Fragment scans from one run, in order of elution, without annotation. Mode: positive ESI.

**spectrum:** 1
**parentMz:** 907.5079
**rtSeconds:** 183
pic 907.508 / 100
pic 903.557 / 2
pic 904.555 / 1
pic 133.084 / 1
pic 89.060 / 1
//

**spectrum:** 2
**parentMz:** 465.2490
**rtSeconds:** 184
pic 465.248 / 100
pic 462.239 / 25
pic 462.741 / 21
pic 454.259 / 9
pic 463.244 / 7
pic 89.059 / 5
pic 133.085 / 5
pic 454.762 / 3
pic 440.227 / 2
pic 437.239 / 2
pic 349.182 / 2
pic 393.208 / 2
pic 177.112 / 2
pic 455.261 / 1
pic 449.235 / 1
pic 463.745 / 1
pic 405.213 / 1
pic 233.069 / 1
//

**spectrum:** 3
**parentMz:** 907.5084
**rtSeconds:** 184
pic 907.508 / 100
pic 903.558 / 2
pic 904.559 / 1
pic 133.087 / 1
//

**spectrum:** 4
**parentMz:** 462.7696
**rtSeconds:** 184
pic 89.060 / 100
pic 454.258 / 91
pic 133.085 / 68
pic 454.760 / 41
pic 177.113 / 34
pic 443.266 / 22
pic 393.209 / 19
pic 437.235 / 18
pic 405.209 / 15
pic 440.228 / 15
pic 449.235 / 13
pic 291.162 / 13
pic 233.069 / 12
pic 432.250 / 11
pic 247.134 / 11
pic 349.184 / 10
pic 225.122 / 9
pic 189.045 / 9
//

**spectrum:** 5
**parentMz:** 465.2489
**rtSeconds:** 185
pic 465.249 / 100
pic 462.741 / 19
pic 462.239 / 19
pic 454.258 / 7
pic 89.059 / 7
pic 463.242 / 5
pic 133.085 / 5
pic 454.759 / 3
pic 437.233 / 2
pic 463.743 / 2
pic 455.261 / 1
pic 177.111 / 1
pic 449.236 / 1
pic 349.182 / 1
pic 361.183 / 1
pic 393.212 / 1
pic 166.089 / 1
pic 225.119 / 1
//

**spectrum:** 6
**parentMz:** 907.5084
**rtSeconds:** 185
pic 907.508 / 100
pic 903.558 / 3
pic 904.561 / 1
pic 133.085 / 1
pic 886.527 / 1
pic 905.566 / 1
pic 177.114 / 1
//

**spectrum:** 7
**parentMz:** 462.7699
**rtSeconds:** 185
pic 89.060 / 100
pic 454.257 / 91
pic 133.084 / 64
pic 454.758 / 46
pic 177.111 / 30
pic 437.232 / 24
pic 393.212 / 19
pic 277.095 / 19
pic 443.261 / 17
pic 440.732 / 17
pic 455.261 / 16
pic 440.227 / 16
pic 432.743 / 15
pic 269.143 / 15
pic 449.237 / 15
pic 101.060 / 14
pic 291.156 / 13
pic 207.054 / 12
//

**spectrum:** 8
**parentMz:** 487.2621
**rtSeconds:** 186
pic 487.262 / 100
pic 484.253 / 30
pic 484.755 / 20
pic 476.271 / 8
pic 485.257 / 6
pic 89.059 / 6
pic 133.085 / 5
pic 476.772 / 4
pic 177.112 / 2
pic 481.264 / 2
pic 437.239 / 2
pic 485.757 / 2
pic 349.187 / 2
pic 393.209 / 2
pic 462.241 / 2
pic 449.235 / 1
pic 462.744 / 1
//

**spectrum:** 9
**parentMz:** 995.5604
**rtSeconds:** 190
pic 995.560 / 100
pic 991.614 / 3
pic 992.603 / 1
pic 133.086 / 1
pic 89.059 / 1
pic 178.118 / 1
pic 499.189 / 1
pic 177.109 / 1
pic 506.267 / 1
//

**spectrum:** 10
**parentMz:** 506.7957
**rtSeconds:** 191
pic 133.086 / 100
pic 89.059 / 88
pic 498.284 / 56
pic 177.111 / 45
pic 498.788 / 37
pic 481.264 / 16
pic 505.257 / 14
pic 101.058 / 14
pic 181.050 / 13
pic 487.786 / 12
pic 393.210 / 11
pic 493.264 / 11
pic 134.089 / 10
pic 233.134 / 10
pic 437.231 / 10
pic 449.240 / 9
pic 87.043 / 9
pic 499.281 / 9
//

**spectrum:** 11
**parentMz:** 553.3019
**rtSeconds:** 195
pic 553.301 / 100
pic 550.292 / 18
pic 550.795 / 13
pic 542.311 / 10
pic 542.810 / 6
pic 551.297 / 5
pic 133.085 / 5
pic 89.060 / 4
pic 177.111 / 2
pic 543.316 / 2
pic 481.259 / 2
pic 551.800 / 2
pic 525.284 / 2
pic 437.232 / 1
pic 393.208 / 1
pic 537.295 / 1
pic 493.259 / 1
pic 349.183 / 1
//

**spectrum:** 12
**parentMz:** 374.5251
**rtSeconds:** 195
pic 233.109 / 100
pic 233.065 / 63
pic 357.191 / 60
pic 351.125 / 58
pic 372.200 / 58
pic 97.066 / 57
pic 207.053 / 55
pic 163.017 / 54
pic 119.084 / 49
pic 107.086 / 47
pic 321.120 / 47
pic 173.066 / 42
pic 231.117 / 42
pic 296.092 / 42
pic 196.093 / 40
pic 169.055 / 38
pic 343.068 / 38
pic 270.090 / 37
//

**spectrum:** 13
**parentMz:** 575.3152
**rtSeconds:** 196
pic 575.314 / 100
pic 572.307 / 22
pic 572.808 / 15
pic 564.322 / 9
pic 573.311 / 8
pic 564.821 / 7
pic 133.085 / 5
pic 89.060 / 5
pic 565.325 / 2
pic 481.261 / 2
pic 177.112 / 2
pic 437.233 / 2
pic 573.811 / 2
pic 537.287 / 2
pic 269.148 / 2
pic 393.206 / 1
pic 525.289 / 1
pic 493.264 / 1
//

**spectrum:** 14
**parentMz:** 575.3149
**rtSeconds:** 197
pic 575.315 / 100
pic 572.308 / 20
pic 572.808 / 13
pic 564.322 / 9
pic 573.311 / 8
pic 564.825 / 8
pic 133.085 / 5
pic 89.060 / 4
pic 177.111 / 2
pic 573.809 / 2
pic 565.329 / 2
pic 525.284 / 2
pic 437.234 / 2
pic 481.263 / 2
pic 569.313 / 1
pic 537.290 / 1
pic 233.068 / 1
pic 349.182 / 1
//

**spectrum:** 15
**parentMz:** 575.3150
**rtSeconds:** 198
pic 575.315 / 100
pic 572.306 / 20
pic 572.808 / 14
pic 564.326 / 7
pic 133.085 / 7
pic 564.829 / 6
pic 89.059 / 5
pic 573.307 / 5
pic 177.115 / 2
pic 437.236 / 2
pic 221.136 / 2
pic 565.323 / 2
pic 305.158 / 2
pic 569.312 / 1
pic 525.284 / 1
pic 537.281 / 1
pic 481.256 / 1
pic 542.308 / 1
//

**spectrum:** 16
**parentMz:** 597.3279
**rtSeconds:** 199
pic 597.328 / 100
pic 594.318 / 20
pic 594.823 / 13
pic 586.335 / 10
pic 586.838 / 7
pic 595.327 / 6
pic 133.085 / 4
pic 89.059 / 4
pic 177.112 / 2
pic 525.285 / 2
pic 595.823 / 2
pic 481.260 / 2
pic 587.335 / 2
pic 569.311 / 2
pic 437.236 / 1
pic 493.263 / 1
pic 393.213 / 1
pic 291.160 / 1
//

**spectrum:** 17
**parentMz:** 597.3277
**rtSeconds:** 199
pic 597.328 / 100
pic 594.320 / 19
pic 594.825 / 11
pic 586.337 / 10
pic 586.840 / 8
pic 595.340 / 6
pic 133.086 / 5
pic 89.059 / 3
pic 437.238 / 2
pic 481.259 / 2
pic 525.294 / 2
pic 587.342 / 2
pic 569.312 / 2
pic 595.825 / 2
pic 221.139 / 1
pic 177.113 / 1
pic 189.043 / 1
pic 537.283 / 1
//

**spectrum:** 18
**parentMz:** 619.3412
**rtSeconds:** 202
pic 619.341 / 100
pic 616.331 / 19
pic 540.006 / 17
pic 616.849 / 13
pic 608.353 / 12
pic 617.357 / 7
pic 133.085 / 7
pic 475.996 / 7
pic 608.850 / 7
pic 477.987 / 7
pic 393.969 / 6
pic 331.952 / 6
pic 177.111 / 6
pic 558.019 / 5
pic 289.941 / 5
pic 413.975 / 4
pic 245.935 / 4
pic 290.925 / 4
//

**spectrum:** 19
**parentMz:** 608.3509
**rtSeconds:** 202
pic 133.086 / 100
pic 89.060 / 72
pic 177.110 / 40
pic 608.349 / 33
pic 437.234 / 17
pic 291.163 / 15
pic 221.138 / 15
pic 481.256 / 15
pic 525.281 / 15
pic 526.290 / 13
pic 178.113 / 13
pic 349.182 / 13
pic 493.260 / 13
pic 335.189 / 12
pic 101.058 / 12
pic 467.270 / 12
pic 393.206 / 11
pic 269.149 / 11
//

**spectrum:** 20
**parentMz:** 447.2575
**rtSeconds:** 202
pic 447.256 / 100
pic 445.241 / 10
pic 429.210 / 7
pic 249.145 / 3
pic 445.208 / 2
pic 207.100 / 2
pic 411.244 / 2
pic 134.087 / 2
pic 99.043 / 2
pic 125.097 / 2
pic 133.096 / 2
pic 319.148 / 1
pic 223.060 / 1
pic 247.103 / 1
pic 413.218 / 1
pic 275.038 / 1
pic 360.672 / 1
pic 125.064 / 1
//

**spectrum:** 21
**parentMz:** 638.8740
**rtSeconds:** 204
pic 133.086 / 100
pic 638.873 / 74
pic 630.362 / 42
pic 637.305 / 36
pic 177.111 / 36
pic 630.875 / 31
pic 144.079 / 31
pic 89.059 / 28
pic 635.341 / 23
pic 637.370 / 22
pic 627.891 / 21
pic 283.174 / 19
pic 636.401 / 15
pic 151.039 / 14
pic 525.283 / 13
pic 526.296 / 13
pic 631.359 / 13
pic 329.200 / 12
//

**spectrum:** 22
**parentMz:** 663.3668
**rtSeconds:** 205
pic 663.367 / 100
pic 660.358 / 17
pic 660.867 / 16
pic 652.376 / 10
pic 661.381 / 8
pic 133.085 / 6
pic 89.061 / 5
pic 652.879 / 5
pic 201.113 / 4
pic 481.262 / 3
pic 653.379 / 3
pic 537.295 / 2
pic 415.145 / 2
pic 157.083 / 2
pic 433.155 / 2
pic 181.052 / 2
pic 661.234 / 2
pic 525.288 / 2
//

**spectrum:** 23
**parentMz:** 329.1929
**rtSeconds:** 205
pic 329.193 / 100
pic 215.089 / 11
pic 127.075 / 8
pic 122.069 / 8
pic 295.187 / 8
pic 221.064 / 7
pic 313.147 / 7
pic 279.197 / 7
pic 161.075 / 6
pic 105.068 / 6
pic 209.112 / 6
pic 140.074 / 6
pic 139.037 / 6
pic 169.123 / 6
pic 234.155 / 6
pic 313.103 / 6
pic 109.062 / 5
pic 191.113 / 5
//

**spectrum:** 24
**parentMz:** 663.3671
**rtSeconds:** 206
pic 663.367 / 100
pic 660.360 / 14
pic 660.865 / 14
pic 660.890 / 13
pic 652.380 / 11
pic 139.074 / 9
pic 661.365 / 8
pic 133.084 / 6
pic 652.882 / 6
pic 301.125 / 5
pic 653.381 / 4
pic 201.112 / 4
pic 177.113 / 3
pic 121.065 / 3
pic 403.161 / 3
pic 613.339 / 3
pic 349.206 / 3
pic 245.138 / 3
//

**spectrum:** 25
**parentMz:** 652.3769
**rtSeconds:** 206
pic 177.112 / 100
pic 133.085 / 93
pic 89.059 / 89
pic 652.373 / 63
pic 641.387 / 55
pic 569.315 / 51
pic 650.406 / 51
pic 581.311 / 48
pic 437.232 / 40
pic 525.279 / 39
pic 175.096 / 37
pic 393.222 / 31
pic 184.075 / 28
pic 649.338 / 27
pic 221.141 / 26
pic 613.336 / 26
pic 649.909 / 26
pic 481.258 / 25
//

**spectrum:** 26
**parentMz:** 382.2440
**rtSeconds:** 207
pic 215.127 / 100
pic 347.203 / 29
pic 365.219 / 11
pic 216.132 / 8
pic 259.156 / 8
pic 195.120 / 7
pic 123.040 / 7
pic 348.209 / 5
pic 125.096 / 5
//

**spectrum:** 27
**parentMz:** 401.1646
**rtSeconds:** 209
pic 399.199 / 100
pic 245.139 / 75
pic 217.083 / 64
pic 167.071 / 53
pic 383.152 / 52
pic 311.053 / 43
pic 89.057 / 39
pic 247.096 / 37
pic 330.106 / 29
pic 139.075 / 27
pic 177.112 / 27
pic 371.150 / 25
pic 246.143 / 22
pic 133.084 / 21
pic 331.105 / 21
pic 323.123 / 21
pic 155.101 / 19
pic 291.130 / 19
//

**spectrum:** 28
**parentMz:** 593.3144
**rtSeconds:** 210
pic 593.316 / 100
pic 591.292 / 9
pic 307.170 / 5
pic 107.045 / 3
pic 337.198 / 2
pic 365.166 / 2
pic 321.170 / 2
pic 590.315 / 2
pic 127.079 / 2
pic 132.053 / 2
pic 300.130 / 2
pic 590.273 / 1
pic 133.085 / 1
pic 173.060 / 1
pic 379.220 / 1
pic 368.205 / 1
pic 239.162 / 1
pic 389.187 / 1
//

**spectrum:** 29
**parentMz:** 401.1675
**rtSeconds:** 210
pic 399.199 / 100
pic 97.066 / 7
pic 311.053 / 7
pic 383.157 / 6
pic 205.084 / 5
pic 217.083 / 5
pic 167.073 / 5
pic 351.118 / 5
pic 245.137 / 4
pic 155.097 / 4
//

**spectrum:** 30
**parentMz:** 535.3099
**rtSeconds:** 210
pic 535.306 / 100
pic 533.291 / 15
pic 517.268 / 13
pic 309.167 / 5
pic 134.089 / 4
pic 133.084 / 4
pic 89.059 / 4
pic 307.150 / 4
pic 309.199 / 3
pic 167.067 / 3
pic 479.300 / 3
pic 225.098 / 3
pic 339.156 / 3
pic 438.251 / 3
pic 437.215 / 2
pic 165.132 / 2
pic 183.101 / 2
pic 179.103 / 2
//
